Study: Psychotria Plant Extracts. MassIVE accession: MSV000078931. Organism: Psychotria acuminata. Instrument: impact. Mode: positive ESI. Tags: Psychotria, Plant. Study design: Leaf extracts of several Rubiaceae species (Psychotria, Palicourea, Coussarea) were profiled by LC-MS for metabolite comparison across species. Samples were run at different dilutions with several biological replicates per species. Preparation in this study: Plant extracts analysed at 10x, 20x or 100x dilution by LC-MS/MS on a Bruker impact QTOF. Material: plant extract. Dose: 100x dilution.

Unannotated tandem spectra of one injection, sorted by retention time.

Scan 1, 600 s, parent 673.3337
strong (>30%): 281.1295
medium (5-30%): 144.0795 171.1015 213.1231 221.1085 222.1544 251.1142 267.1161 282.1340 283.0237 283.1332 288.9339 298.1440 322.1390 347.1790 641.3046 642.3209 671.1561

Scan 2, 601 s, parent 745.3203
strong (>30%): 281.1281 395.1623 465.2026 466.2106 669.3096 745.3259
medium (5-30%): 144.0784 194.1057 221.1025 223.1230 267.1125 282.1290 293.1272 376.1607 419.1920 421.2121 433.1665 641.3134

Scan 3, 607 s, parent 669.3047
strong (>30%): 345.1595 389.1845
medium (5-30%): 279.1136 281.1292 282.1282 285.1335 287.1577 315.1478 346.1635 359.1756 390.1870 391.1876
weak (<5%): 271.1136 280.1160 320.1539 329.1189 347.1640 669.2981

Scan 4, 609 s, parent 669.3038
strong (>30%): 345.1603 346.1619 389.1853
medium (5-30%): 221.1142 279.1125 280.1185 281.1288 282.1343 314.1689 315.1522 318.1293 330.1830 331.1517 347.1620 359.1664 390.1908 391.2139 483.9648

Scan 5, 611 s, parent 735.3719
strong (>30%): 144.0809 364.2046 378.1106 391.1288 409.1370
medium (5-30%): 145.0834 165.0529 180.0875 222.1324 246.1205 321.0896 321.1459 335.1866 353.1808 359.1014 365.2071 377.1138 382.1931

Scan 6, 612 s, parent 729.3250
strong (>30%): 221.1085 222.1096 281.1271 729.3290
medium (5-30%): 144.0827 223.1165 249.1046 250.1037 279.1122 280.1179 282.1351 333.1202 347.1471 349.1554 350.1601 373.1481 447.2022 449.2066

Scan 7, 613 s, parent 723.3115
strong (>30%): 301.0933 373.1514
medium (5-30%): 144.0817 192.1031 278.0132 279.1130 281.1272 281.1615 289.0927 292.1464 302.1010 314.8431 341.1290 345.1183 374.1551 375.1545 393.7920 543.2717

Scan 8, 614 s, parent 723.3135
strong (>30%): 373.1514
medium (5-30%): 196.1044 244.0298 252.1198 281.1267 285.1873 301.0966 302.0921 341.1237 374.1530
weak (<5%): 144.0808 278.1360 300.7131 329.1315 370.9720 392.1704 420.0909 610.6284

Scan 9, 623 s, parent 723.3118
strong (>30%): 301.0949 303.1118 373.1501
medium (5-30%): 226.9545 245.2377 268.0554 279.1106 281.1280 299.8440 302.0979 319.1025 341.1275 342.1226 358.1508 365.0350 374.1601 464.9255 533.1569

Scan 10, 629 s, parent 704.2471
strong (>30%): 144.0794
medium (5-30%): 115.1386 158.9650 170.0820 226.0845 240.9677 249.1389 322.1633 331.1604 350.1650 352.1554 357.1948 413.2091 600.3050 644.2426 701.3171 702.3366 704.2514

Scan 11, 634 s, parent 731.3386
strong (>30%): 144.0808 221.1072 222.1102 223.1236 281.1300 699.3091 731.3462
medium (5-30%): 251.1093 279.1143 282.1345 283.1436 303.1169 419.1983 449.2087 450.2045 451.2098 547.2440 700.3175

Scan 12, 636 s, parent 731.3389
strong (>30%): 144.0795 221.1067 222.1082 731.3422
medium (5-30%): 145.0860 223.1227 279.1130 280.1155 281.1266 281.3353 282.1333 283.1499 284.1462 355.1714 434.2000 653.3062 699.3170 700.3121
